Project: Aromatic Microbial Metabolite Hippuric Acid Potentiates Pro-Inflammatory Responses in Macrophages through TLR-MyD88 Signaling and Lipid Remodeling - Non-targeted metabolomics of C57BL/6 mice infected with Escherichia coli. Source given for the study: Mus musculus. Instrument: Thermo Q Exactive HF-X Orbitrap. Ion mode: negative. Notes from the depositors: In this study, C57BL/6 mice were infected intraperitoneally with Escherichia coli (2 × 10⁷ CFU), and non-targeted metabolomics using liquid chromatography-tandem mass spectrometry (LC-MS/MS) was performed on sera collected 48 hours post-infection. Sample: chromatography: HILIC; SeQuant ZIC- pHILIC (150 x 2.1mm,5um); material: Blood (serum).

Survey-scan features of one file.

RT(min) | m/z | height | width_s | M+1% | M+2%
0.13 | 87.0451 | 5.4e6 | 15 | - | -
0.13 | 112.9856 | 3.3e6 | 16 | - | -
0.16 | 74.9907 | 3.3e5 | 9 | - | -
0.18 | 87.0451 | 5.5e6 | 6 | - | -
0.24 | 96.9601 | 1.6e5 | 7 | - | -
0.28 | 129.0921 | 3.8e6 | 9 | - | -
0.28 | 89.0245 | 1.8e6 | 14 | - | -
0.30 | 115.0401 | 1.0e6 | 9 | - | -
0.31 | 76.9700 | 6.2e5 | 19 | - | -
0.35 | 171.1391 | 3.2e6 | 14 | - | -
0.35 | 85.0295 | 9.2e5 | 11 | - | -
0.37 | 112.9856 | 3.4e6 | 10 | - | -
0.37 | 172.9579 | 8.5e5 | 14 | - | -
0.39 | 87.0452 | 5.6e6 | 13 | - | -
0.41 | 84.0091 | 1.4e6 | 8 | - | -
0.41 | 152.0353 | 8.3e5 | 26 | - | -
0.47 | 121.0283 | 1.4e5 | 13 | - | -
0.49 | 115.0400 | 1.1e6 | 7 | - | -
0.54 | 174.9566 | 2.3e5 | 5 | - | -
0.56 | 87.0451 | 5.8e6 | 8 | - | -
0.56 | 129.0921 | 3.8e6 | 23 | - | -
0.56 | 93.0013 | 1.2e6 | 23 | - | -
0.56 | 76.9700 | 6.3e5 | 17 | - | -
0.58 | 115.0400 | 1.1e6 | 12 | - | -
0.60 | 73.0295 | 3.7e6 | 20 | - | -
0.60 | 112.9856 | 3.6e6 | 11 | - | -
0.60 | 85.0295 | 9.8e5 | 11 | - | -
0.62 | 87.0452 | 5.6e6 | 3 | - | -
0.62 | 93.0014 | 1.2e6 | 7 | - | -
0.64 | 75.0087 | 2.1e6 | 27 | - | -
0.64 | 172.9579 | 9.7e5 | 17 | - | -
0.67 | 87.0451 | 5.6e6 | 19 | - | -
0.67 | 94.9820 | 1.8e5 | 13 | - | -
0.69 | 112.9856 | 3.4e6 | 15 | - | -
0.75 | 129.0921 | 3.6e6 | 5 | - | -
0.77 | 163.1128 | 8.6e5 | 24 | - | -
0.83 | 172.9579 | 9.0e5 | 20 | - | -
0.84 | 129.0921 | 3.7e6 | 7 | - | -
0.84 | 73.0295 | 3.7e6 | 18 | - | -
0.84 | 75.0087 | 2.0e6 | 6 | - | -
0.86 | 115.0400 | 1.1e6 | 11 | - | -
0.86 | 163.1129 | 8.6e5 | 12 | - | -
0.88 | 76.9701 | 6.2e5 | 17 | - | -
0.94 | 85.0295 | 9.8e5 | 22 | - | -
0.96 | 75.0087 | 2.1e6 | 23 | - | -
0.96 | 93.0013 | 1.2e6 | 19 | - | -
0.96 | 95.9801 | 6.1e5 | 15 | - | -
0.98 | 112.9856 | 3.7e6 | 14 | - | -
0.98 | 343.0635 | 9.8e4 | 35 | - | -
1.02 | 129.0921 | 3.7e6 | 9 | - | -
1.02 | 84.0091 | 1.5e6 | 51 | - | -
1.07 | 87.0452 | 5.6e6 | 45 | - | -
1.07 | 129.0921 | 4.0e6 | 11 | - | -
1.07 | 171.1391 | 3.3e6 | 16 | - | -
1.07 | 199.1704 | 1.4e6 | 65 | - | -
1.07 | 115.0400 | 1.1e6 | 17 | - | -
1.07 | 154.9473 | 1.4e5 | 66 | - | -
1.07 | 167.0538 | 9.7e4 | 48 | - | -
1.11 | 85.0295 | 8.8e5 | 6 | - | -
1.15 | 171.1390 | 3.0e6 | 6 | - | -
1.17 | 89.0244 | 1.9e6 | 59 | - | -
1.19 | 85.0295 | 8.7e5 | 9 | - | -
1.19 | 332.1739 | 1.0e5 | 6 | - | -
1.22 | 163.1129 | 9.0e5 | 58 | - | -
1.22 | 489.2781 | 3.3e5 | 7 | 33 | -
1.24 | 171.1391 | 3.3e6 | 5 | - | -
1.24 | 339.2000 | 1.5e6 | 8 | 18 | 5
1.24 | 473.2830 | 5.8e5 | 7 | 23 | -
1.24 | 371.2805 | 2.7e5 | 9 | - | -
1.24 | 323.1900 | 1.9e5 | 8 | - | -
1.24 | 349.2419 | 1.7e5 | 7 | - | -
1.24 | 321.2106 | 1.3e5 | 6 | - | -
1.24 | 363.2213 | 1.2e5 | 6 | - | -
1.24 | 337.2056 | 9.5e4 | 6 | - | -
1.26 | 325.1844 | 4.0e6 | 8 | 16 | 4
1.26 | 311.1688 | 3.3e6 | 9 | 17 | 4
1.26 | 513.2756 | 2.8e6 | 8 | 26 | 3
1.26 | 341.2698 | 1.3e6 | 8 | 17 | -
1.26 | 297.1530 | 1.3e6 | 8 | 15 | -
1.26 | 333.2566 | 7.6e5 | 8 | 16 | -
1.26 | 293.1797 | 5.1e5 | 8 | 16 | -
1.26 | 313.2386 | 3.7e5 | 18 | - | -
1.26 | 279.1637 | 3.6e5 | 8 | - | -
1.26 | 309.1743 | 2.2e5 | 8 | - | -
1.26 | 381.3742 | 2.2e5 | 7 | - | -
1.26 | 367.3582 | 2.1e5 | 9 | - | -
1.26 | 283.1108 | 2.0e5 | 7 | - | -
1.26 | 397.3327 | 1.7e5 | 8 | - | -
1.26 | 283.2728 | 1.5e5 | 14 | - | -
1.26 | 425.3640 | 1.3e5 | 8 | - | -
1.26 | 409.4054 | 1.2e5 | 6 | - | -
1.26 | 307.1586 | 1.1e5 | 6 | - | -
1.26 | 453.3953 | 1.1e5 | 7 | - | -
1.26 | 481.3329 | 1.1e5 | 5 | - | -
1.26 | 465.4314 | 1.0e5 | 7 | - | -
1.26 | 355.2493 | 9.9e4 | 20 | - | -
1.26 | 395.3896 | 9.7e4 | 16 | - | -
1.26 | 343.2491 | 9.2e4 | 19 | - | -
1.26 | 439.1136 | 9.1e4 | 7 | - | -
1.26 | 205.1703 | 8.9e4 | 7 | - | -
